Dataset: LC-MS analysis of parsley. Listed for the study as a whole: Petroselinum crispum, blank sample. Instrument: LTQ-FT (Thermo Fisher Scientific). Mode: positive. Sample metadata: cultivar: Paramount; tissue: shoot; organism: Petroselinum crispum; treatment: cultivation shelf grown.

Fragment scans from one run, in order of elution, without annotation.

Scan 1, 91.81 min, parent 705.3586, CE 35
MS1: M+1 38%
# Tall, >50%
687.3650
# Medium, 10-50%
355.3623, 389.1602, 399.1762, 491.4514, 507.2192, 519.3152, 523.1186, 543.5391, 549.5624, 577.2784, 589.5594, 629.3338, 632.4160, 645.5141, 656.5317, 670.0455, 677.6188, 686.4476, 688.4136
# Short, <10%
327.3989, 455.2263, 517.4987, 535.5746, 563.1358, 613.0019, 617.4153, 673.4041

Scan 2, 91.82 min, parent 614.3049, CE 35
# Tall, >50%
595.4845, 596.6092
# Medium, 10-50%
525.1492, 531.5194, 539.3530, 541.9414, 555.4677, 569.7231, 577.8041, 597.5435
# Short, <10%
289.3167, 292.1730, 321.2665, 360.3794, 378.3415, 390.2856, 391.0159, 405.4711, 431.4827, 441.4464, 474.8379, 496.7243, 503.5998, 537.5148, 567.6354, 568.3299, 577.0493, 585.4864

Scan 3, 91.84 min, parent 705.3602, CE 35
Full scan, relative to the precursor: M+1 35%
# Tall, >50%
507.2438, 656.4117, 686.6107, 687.4371
# Medium, 10-50%
335.1777, 431.8428, 439.4061, 455.0650, 491.4302, 496.2742, 517.1844, 533.6664, 547.6860, 570.5621, 573.9526, 588.0798, 590.5658, 605.3211, 607.5096, 613.2067, 630.7147, 645.4830, 646.3846, 660.5547, 661.5771, 673.8399, 677.3232, 688.5056

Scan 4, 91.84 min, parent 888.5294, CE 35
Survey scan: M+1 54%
# Tall, >50%
529.5582, 673.4441
# Medium, 10-50%
655.4454, 674.4658, 683.8065, 690.0876, 691.3967, 743.4962, 835.5948, 843.4996, 852.8317, 865.8244, 870.3778, 871.1733
# Short, <10%
493.4269, 511.6692, 530.4745, 561.2777, 590.6150, 615.1381, 619.1696, 652.4047, 707.3889, 754.3781, 763.6381, 771.6498, 775.5242, 854.4968

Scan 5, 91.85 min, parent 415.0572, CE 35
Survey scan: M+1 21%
# Tall, >50%
396.3405, 397.3317
# Medium, 10-50%
205.0117, 327.2175, 341.4159, 369.3501, 382.7258, 383.3358, 399.4185
# Short, <10%
132.9147, 195.1389, 198.0161, 207.1469, 217.1666, 223.2164, 247.2164, 295.2697, 303.2058, 311.0632, 314.2567, 315.2447, 331.3794, 351.6803, 357.2668, 365.2730, 368.2379, 372.8162, 379.2438

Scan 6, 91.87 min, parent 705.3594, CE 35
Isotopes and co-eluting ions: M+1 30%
# Tall, >50%
507.2573, 656.4697, 687.5407
# Medium, 10-50%
355.3394, 455.2111, 491.2167, 561.4922, 571.2904, 573.4405, 575.5504, 604.6074, 638.4207, 645.1301, 646.3392, 658.4695, 660.5311, 661.5254, 668.5529, 686.4924, 688.4904
# Short, <10%
349.3834, 393.2323, 427.4467, 453.0694, 458.4113, 541.3469, 617.5323, 659.7002

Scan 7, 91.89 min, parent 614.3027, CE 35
# Tall, >50%
595.5726, 596.4365
# Medium, 10-50%
277.3446, 283.1740, 379.3843, 432.4835, 505.4553, 527.5694, 539.0317, 540.4042, 552.9589, 569.4692, 571.4385, 572.3372, 582.2833, 597.4200
# Short, <10%
197.1031, 251.1080, 333.4045, 334.2913, 425.2288, 437.8394, 457.3055, 515.0889, 533.1030, 568.2307, 581.3919, 585.7316

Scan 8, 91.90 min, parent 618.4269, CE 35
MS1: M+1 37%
# Tall, >50%
582.4547, 600.4500
# Medium, 10-50%
197.0803, 221.1598, 225.2148, 233.2114, 247.1239, 255.1996, 270.1828, 271.2403, 273.1407, 285.3074, 287.2716, 299.3148, 337.3449, 360.3354, 383.2886, 414.4106, 490.3627, 567.4631, 599.5483
# Short, <10%
234.2287, 253.2915, 259.1659, 261.2679, 345.3726, 399.3879, 427.3217

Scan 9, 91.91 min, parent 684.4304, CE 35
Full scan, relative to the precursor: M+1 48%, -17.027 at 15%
# Tall, >50%
667.3969
# Medium, 10-50%
225.1470, 277.1702, 331.0103, 363.4144, 487.3814, 488.8170, 490.9558, 501.3826, 505.2861, 509.3610, 513.4232, 545.4371, 555.4726, 560.9844, 561.6262, 569.4471, 571.6523, 587.5814, 612.6089, 624.7029, 625.7458, 636.1117, 639.3461, 657.6323, 666.4409, 668.8530, 677.3738

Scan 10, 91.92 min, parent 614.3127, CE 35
# Tall, >50%
595.4805
# Medium, 10-50%
282.2333, 523.3743, 551.5369, 567.6921, 596.4137, 597.2035
# Short, <10%
245.0576, 392.2778, 433.4763, 438.4456, 513.4183, 527.2841, 528.2012, 529.3106, 533.4990, 537.4485, 541.2518, 552.9631, 556.3268, 568.4203, 569.4594, 571.8455, 578.2303, 579.5195, 581.2949, 585.7841, 603.8888

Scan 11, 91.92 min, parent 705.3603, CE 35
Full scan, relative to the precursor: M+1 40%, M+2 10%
# Tall, >50%
491.3697, 507.3278, 688.4766
# Medium, 10-50%
455.0867, 508.3184, 571.5701, 572.5651, 590.4318, 608.4954, 645.4166, 646.4048, 687.5348
# Short, <10%
237.2390, 326.1702, 375.4156, 405.4293, 447.1815, 456.1287, 521.4326, 533.5192, 534.8464, 593.5021, 605.5559, 638.5557, 647.5306, 656.4257, 661.4936, 689.5035

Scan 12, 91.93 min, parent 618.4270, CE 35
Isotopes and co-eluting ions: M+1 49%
# Tall, >50%
582.4601, 600.5564
# Medium, 10-50%
197.1867, 221.1525, 223.0846, 225.1774, 233.1829, 261.2395, 270.2620, 273.2273, 299.3004, 311.2693, 317.0860, 334.2824, 360.4210, 383.2770, 399.4139, 401.3907, 414.3864, 429.4661, 477.4288, 490.4766, 525.5452, 549.4485, 564.5614, 567.4057, 585.4344, 599.6192

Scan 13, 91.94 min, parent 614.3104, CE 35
# Tall, >50%
595.4481, 596.5002
# Medium, 10-50%
283.1874, 287.1778, 331.0820, 367.1467, 389.3843, 423.3739, 424.3136, 429.2803, 432.4954, 449.4208, 461.3470, 467.1384, 509.6506, 515.4719, 533.4362, 537.3613, 545.2757, 553.8275, 555.6396, 565.3444, 567.3336, 568.3411, 569.5646, 577.4597, 582.4380, 597.4848

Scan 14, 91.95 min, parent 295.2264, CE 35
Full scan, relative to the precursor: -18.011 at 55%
# Tall, >50%
277.2004

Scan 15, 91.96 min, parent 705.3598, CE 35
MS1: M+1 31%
# Tall, >50%
507.2592
# Medium, 10-50%
455.2957, 491.4720, 508.3082, 517.4136, 561.4348, 590.6335, 608.3962, 656.4224, 661.6140, 687.5620, 688.5399
# Short, <10%
325.6632, 355.3359, 381.4435, 427.3154, 489.4455, 533.4853, 542.7930, 559.7453, 566.8777, 596.5147, 603.0751, 619.4933, 628.5463, 657.6401, 669.5195, 678.5656

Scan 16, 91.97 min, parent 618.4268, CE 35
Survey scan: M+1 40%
# Tall, >50%
582.3523, 600.4630
# Medium, 10-50%
209.1227, 221.0689, 225.1946, 233.1663, 247.2622, 255.1612, 273.1642, 287.2916, 299.3018, 317.3227, 360.3340, 365.4011, 383.3262, 401.2700, 414.4550, 477.5849, 490.4067, 567.5062, 599.5558
# Short, <10%
223.1547, 270.3002, 271.3381, 334.8301, 347.2261, 427.4450, 502.4920

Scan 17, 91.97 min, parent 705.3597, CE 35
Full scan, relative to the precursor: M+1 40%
# Tall, >50%
507.2728
# Medium, 10-50%
455.3634, 456.3256, 469.4655, 491.5169, 508.2864, 565.8126, 571.4554, 572.3767, 590.5000, 608.4411, 646.7144, 668.6589, 687.6178, 688.5146, 689.4334
# Short, <10%
215.0869, 423.4181, 488.1959, 495.4532, 519.2486, 543.6752, 545.3842, 564.8028, 605.5445, 642.4874, 648.7010, 660.5422

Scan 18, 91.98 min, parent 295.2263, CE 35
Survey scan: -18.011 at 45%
# Tall, >50%
277.1929

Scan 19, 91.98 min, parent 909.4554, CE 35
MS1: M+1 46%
# Tall, >50%
631.3472
# Medium, 10-50%
548.7028, 579.4053, 597.5874, 628.6481, 646.7493, 697.4816, 740.7977, 747.4305, 774.0848, 780.4572, 784.6370, 787.3780, 809.7609, 840.3798, 872.8809, 877.1620, 890.5115, 891.7209
# Short, <10%
325.3434, 378.9588, 503.2281, 630.2545, 681.6918, 745.5824, 756.6277, 857.9511, 865.0750

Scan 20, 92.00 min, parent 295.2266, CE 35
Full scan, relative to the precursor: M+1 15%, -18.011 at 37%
# Tall, >50%
277.1934

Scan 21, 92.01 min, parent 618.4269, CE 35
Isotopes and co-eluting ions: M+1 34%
# Tall, >50%
582.4258, 600.4145, 601.4379
# Medium, 10-50%
209.2024, 221.0842, 233.1436, 237.0627, 246.9120, 255.2101, 270.2350, 271.1825, 273.1766, 275.2955, 277.0996, 287.2654, 299.2271, 324.2772, 325.2181, 337.2657, 351.2808, 383.3145, 414.4457, 432.3544, 477.3391, 490.3915, 526.3306, 567.3734, 583.4005

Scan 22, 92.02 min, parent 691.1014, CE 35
# Tall, >50%
492.3426
# Medium, 10-50%
439.2970, 440.3121, 491.3638, 493.4223
# Short, <10%
413.4044, 519.4084, 672.5049

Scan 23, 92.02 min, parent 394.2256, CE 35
# Tall, >50%
296.1035
# Medium, 10-50%
278.2594
# Short, <10%
348.2771, 376.3677

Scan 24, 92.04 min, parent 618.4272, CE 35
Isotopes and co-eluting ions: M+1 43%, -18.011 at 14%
# Tall, >50%
582.4203, 583.4312, 600.4518, 601.5370
# Medium, 10-50%
197.0965, 208.2349, 211.1302, 221.1263, 225.1416, 233.1510, 237.1802, 247.1632, 255.2303, 261.1158, 283.2555, 291.3168, 297.3191, 299.2908, 335.3940, 360.3624, 365.3448, 382.8652, 414.3276, 415.2762, 475.9753, 477.4779, 490.4571, 567.4505

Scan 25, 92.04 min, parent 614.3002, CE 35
# Tall, >50%
595.4871, 596.4714
# Medium, 10-50%
385.2900, 415.1829, 432.2845, 539.7148, 567.3039, 568.2023, 569.4730, 577.4398, 597.2344
# Short, <10%
307.2761, 325.2366, 336.3384, 363.3528, 425.0397, 433.2741, 465.2834, 468.9462, 480.4854, 483.1922, 521.6428, 540.5615, 546.9139, 553.6740, 578.3421, 581.4902, 585.4614

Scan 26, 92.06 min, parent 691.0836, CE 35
# Tall, >50%
492.3718
# Medium, 10-50%
439.2451, 440.2594, 491.3669, 493.3864
# Short, <10%
413.3899, 441.3619, 519.3680, 672.3689

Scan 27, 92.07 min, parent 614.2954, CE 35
# Tall, >50%
595.4576, 596.4544
# Medium, 10-50%
283.3292, 483.4917, 524.3734, 567.9012, 570.1662, 577.5466, 597.3020
# Short, <10%
271.3302, 277.2606, 279.1341, 315.3234, 324.1871, 385.2062, 401.3388, 410.4797, 415.4255, 420.3954, 423.2881, 426.5067, 447.3503, 463.4518, 509.4710, 569.4026, 571.0932, 578.4454, 582.1315

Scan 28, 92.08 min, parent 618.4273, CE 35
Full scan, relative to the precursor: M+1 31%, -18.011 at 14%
# Tall, >50%
582.4058, 600.5163, 601.4191
# Medium, 10-50%
221.1039, 225.1566, 233.2789, 255.2142, 261.1968, 262.2153, 271.3003, 273.1771, 299.3109, 327.2961, 336.4117, 337.1979, 347.3917, 383.2916, 384.3923, 414.4022, 477.4753, 478.4036, 490.2538, 567.5168, 583.3842
# Short, <10%
281.0667, 374.3529, 375.3723, 526.1080

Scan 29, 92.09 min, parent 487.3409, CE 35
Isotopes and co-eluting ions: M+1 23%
# Tall, >50%
395.3590, 431.3556, 469.4140
# Medium, 10-50%
181.0434, 215.0761, 255.0933, 289.2839, 375.1745, 377.3227, 389.3334, 413.4382
# Short, <10%
145.0007, 163.1303, 183.0751, 187.1177, 213.2040, 239.2038, 252.9337, 257.2018, 283.2311, 297.2535, 385.3786, 430.7295, 433.3217, 441.3355, 443.4488, 451.3872, 468.3576

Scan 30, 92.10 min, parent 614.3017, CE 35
# Tall, >50%
595.4965, 596.4617
# Medium, 10-50%
283.3269, 311.3417, 312.3314, 343.1049, 349.1788, 439.2503, 497.2987, 521.4645, 525.6840, 531.5045, 540.4217, 550.5622, 553.4753, 567.6941, 568.5934, 569.6763, 577.6705, 578.7722, 597.3909
# Short, <10%
233.1483, 317.3654, 374.0583, 487.5082, 555.6382, 576.9338, 581.5721

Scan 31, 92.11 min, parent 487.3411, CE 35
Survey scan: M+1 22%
# Tall, >50%
395.3532, 431.1943, 469.3827
# Medium, 10-50%
181.1472, 215.1425, 255.1674, 289.3518, 375.2556, 413.4417, 451.4044
# Short, <10%
145.0900, 171.1447, 173.1250, 185.1803, 237.1975, 238.9853, 251.2521, 253.1786, 265.2690, 279.3147, 297.3176, 311.3421, 315.3456, 339.2720, 389.3943, 441.2208, 443.3840, 468.2148

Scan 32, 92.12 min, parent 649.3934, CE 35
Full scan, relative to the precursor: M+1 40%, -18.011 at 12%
# Tall, >50%
631.3611
# Medium, 10-50%
377.2660, 487.4047, 589.5281, 613.5333, 630.5967
# Short, <10%
323.3177, 365.3368, 371.4341, 379.2596, 417.3612, 476.9391, 497.4183, 505.3967, 516.9525, 519.4859, 531.2808, 533.1945, 565.2115, 591.3674, 592.6946, 602.6847, 605.4406, 612.7156, 615.3699, 616.6066, 619.5449, 632.6076

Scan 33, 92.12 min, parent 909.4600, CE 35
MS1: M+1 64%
# Tall, >50%
631.3207, 646.6943, 890.7147, 891.5807
# Medium, 10-50%
420.6711, 443.3715, 523.1008, 533.5160, 609.7825, 615.4487, 626.8564, 630.4051, 678.7000, 682.4777, 684.4486, 697.2274, 715.6909, 718.0601, 733.4781, 747.3373, 787.4327, 801.4732, 810.8113, 850.2110, 850.8805, 851.7640, 855.3679, 873.7876

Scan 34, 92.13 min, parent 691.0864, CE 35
# Tall, >50%
492.3538
# Medium, 10-50%
439.3116, 440.2865, 491.3314, 493.5160
# Short, <10%
413.2595, 441.2792, 519.3554, 672.3983

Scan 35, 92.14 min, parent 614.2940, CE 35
# Tall, >50%
595.4227, 596.4462
# Medium, 10-50%
282.3486, 327.2280, 466.2746, 544.1575, 553.4436, 555.4573, 567.8267, 568.6461, 577.8434, 578.6436, 597.3906
# Short, <10%
221.1655, 223.2681, 247.0475, 284.1813, 329.1879, 343.0825, 425.3157, 481.1266, 498.2966, 515.4737, 525.3654, 540.3346, 551.6696, 569.5228, 581.2532

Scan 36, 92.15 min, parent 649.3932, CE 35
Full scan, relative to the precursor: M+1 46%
# Tall, >50%
631.6376
# Medium, 10-50%
221.1175, 309.0552, 350.2986, 413.4619, 457.3325, 487.3791, 505.3411, 535.6430, 577.6052, 589.8709, 591.5244, 592.2570, 595.3914, 600.5754, 602.7493, 603.4911, 612.8258, 613.5986, 618.9158, 619.6374, 630.6312, 633.4671
# Short, <10%
379.3454, 479.1081, 489.7918, 549.4525, 604.4398

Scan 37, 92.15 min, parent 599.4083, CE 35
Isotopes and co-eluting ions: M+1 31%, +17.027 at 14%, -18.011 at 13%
# Tall, >50%
507.5412, 581.4355
# Medium, 10-50%
221.2248, 281.2671, 387.2318, 391.2435, 423.3428, 506.9065, 563.4897, 580.5909
# Short, <10%
203.0698, 209.0792, 223.1793, 235.1672, 283.2354, 287.2170, 325.2436, 336.6838, 346.8766, 364.3350, 365.4289, 373.4160, 383.2483, 415.3631, 441.5348, 489.4648, 525.5169, 553.5364

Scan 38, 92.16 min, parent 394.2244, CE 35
# Tall, >50%
296.1602
# Medium, 10-50%
278.2286
# Short, <10%
348.2669

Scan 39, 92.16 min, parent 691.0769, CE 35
# Tall, >50%
492.3895
# Medium, 10-50%
439.3099, 440.3018, 491.4388, 493.4090
# Short, <10%
413.3193, 519.5056, 672.4319, 673.5618

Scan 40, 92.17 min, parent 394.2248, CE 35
# Tall, >50%
296.1033
# Medium, 10-50%
278.1865
# Short, <10%
348.2428

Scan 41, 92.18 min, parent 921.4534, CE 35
# Tall, >50%
643.3246, 697.4730, 902.5102, 903.6747
# Medium, 10-50%
502.2754, 577.7588, 607.3141, 631.5371, 661.4762, 667.7012, 681.4379, 736.5064, 737.4312, 748.6309, 749.7034, 759.4929, 769.7425, 771.1996, 786.6638, 790.0823, 803.2539, 829.3754, 830.2754, 832.6428, 866.7548, 873.3857, 874.7214, 884.7683

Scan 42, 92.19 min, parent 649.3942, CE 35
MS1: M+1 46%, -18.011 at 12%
# Tall, >50%
631.5421
# Medium, 10-50%
333.4054, 487.3057, 505.2880, 630.7112
# Short, <10%
194.9253, 336.2935, 343.3154, 383.2416, 385.2162, 393.3099, 415.0845, 448.8168, 469.0437, 503.1594, 532.3871, 535.3860, 549.4238, 551.4251, 557.4113, 575.5635, 577.5111, 586.4005, 588.2402, 589.5875, 591.8882, 603.0859, 613.7012

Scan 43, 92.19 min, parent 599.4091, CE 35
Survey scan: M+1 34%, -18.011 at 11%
# Tall, >50%
507.4814, 581.4359
# Medium, 10-50%
221.0864, 377.2994, 391.2725, 423.3518, 563.5252, 580.4133
# Short, <10%
209.1908, 233.1006, 239.2481, 259.2287, 261.3107, 281.3021, 299.0948, 351.2985, 355.3048, 364.4158, 369.3622, 373.4520, 387.2398, 389.3520, 415.4748, 427.3344, 433.3303, 441.5134, 489.4240, 541.4820

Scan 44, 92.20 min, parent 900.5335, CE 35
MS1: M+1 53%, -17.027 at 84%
# Tall, >50%
881.6774, 882.5598
# Medium, 10-50%
452.2146, 509.2923, 569.5862, 574.5488, 587.2941, 589.9393, 602.5474, 612.4026, 643.2048, 647.1861, 659.8986, 683.6069, 690.6986, 728.2581, 738.6384, 742.6807, 743.6534, 752.6616, 773.4896, 785.2153, 802.3441, 824.4745, 827.3446, 841.7149, 855.7543, 856.4367

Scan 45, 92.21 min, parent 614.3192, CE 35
# Tall, >50%
595.4606, 596.4232
# Medium, 10-50%
191.2006, 239.2073, 252.8322, 335.2545, 338.8613, 349.4094, 415.3521, 432.3746, 434.3203, 497.4946, 525.6108, 553.3725, 554.6835, 555.4769, 567.6395, 568.3926, 570.6243, 579.1468, 581.8224, 583.4058, 585.6192, 597.3089
# Short, <10%
323.3771, 359.2373, 385.3721, 521.8543

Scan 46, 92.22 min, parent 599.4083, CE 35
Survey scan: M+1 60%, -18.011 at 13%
# Tall, >50%
507.5005, 581.4245
# Medium, 10-50%
221.2232, 423.1698, 441.3921, 563.4155, 580.5052
# Short, <10%
207.2610, 233.1452, 247.1991, 258.7321, 281.3264, 289.2375, 299.2896, 311.2875, 361.3218, 371.3505, 387.3578, 391.3792, 401.2981, 405.4033, 427.3445, 429.4738, 467.4989, 493.4761, 515.4847, 525.4020, 552.9573

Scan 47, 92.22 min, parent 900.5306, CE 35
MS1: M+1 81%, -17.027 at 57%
# Tall, >50%
881.4993, 882.6252
# Medium, 10-50%
425.4734, 456.2845, 464.0330, 485.0188, 487.4180, 523.2952, 560.8430, 590.5125, 619.5198, 635.3076, 659.6418, 674.5834, 685.7208, 701.7875, 719.7542, 724.6254, 732.6435, 748.3851, 752.4992, 771.7479, 783.8198, 853.6464, 863.6354, 870.7175, 877.4899, 883.4012

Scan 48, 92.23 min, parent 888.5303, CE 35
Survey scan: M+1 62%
# Tall, >50%
869.3830, 870.4667
# Medium, 10-50%
483.3304, 509.4658, 529.7222, 575.5629, 591.0665, 616.5065, 625.5229, 631.3852, 637.8093, 650.3994, 659.6522, 673.6405, 688.6616, 706.2355, 715.8533, 718.1690, 753.4493, 757.8780, 761.0680, 797.8315, 799.3804, 817.7814, 844.5833, 850.4906, 852.7918, 871.5701

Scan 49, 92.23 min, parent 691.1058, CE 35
# Tall, >50%
491.4178, 492.3948
# Medium, 10-50%
413.2588, 439.2885, 440.3290, 493.3696
# Short, <10%
519.4291, 672.2919, 673.3450

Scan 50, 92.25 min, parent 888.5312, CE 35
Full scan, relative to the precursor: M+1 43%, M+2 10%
# Tall, >50%
529.5140, 659.3351, 869.6956, 870.6262
# Medium, 10-50%
381.3280, 503.0847, 533.5388, 546.8320, 558.7518, 575.5871, 591.5142, 617.5459, 631.5668, 647.5720, 673.5461, 693.7618, 713.6237, 715.6191, 725.8049, 730.5610, 753.5878, 761.7658, 790.9587, 803.4919, 829.4450, 831.8644, 841.8603, 851.0396

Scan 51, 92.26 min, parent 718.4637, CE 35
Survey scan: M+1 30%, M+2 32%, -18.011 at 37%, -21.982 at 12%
# Tall, >50%
700.5145
# Medium, 10-50%
315.2274, 341.3145, 359.1442, 376.7206, 392.2391, 407.2510, 425.2840, 448.4444, 485.4634, 491.4142, 493.4218, 497.6973, 577.4139, 583.5295, 589.6274, 591.4003, 606.5182, 626.4681, 630.0272, 655.7936, 661.4774, 672.4146, 682.7851, 684.3828, 689.7972, 699.6185, 701.4707
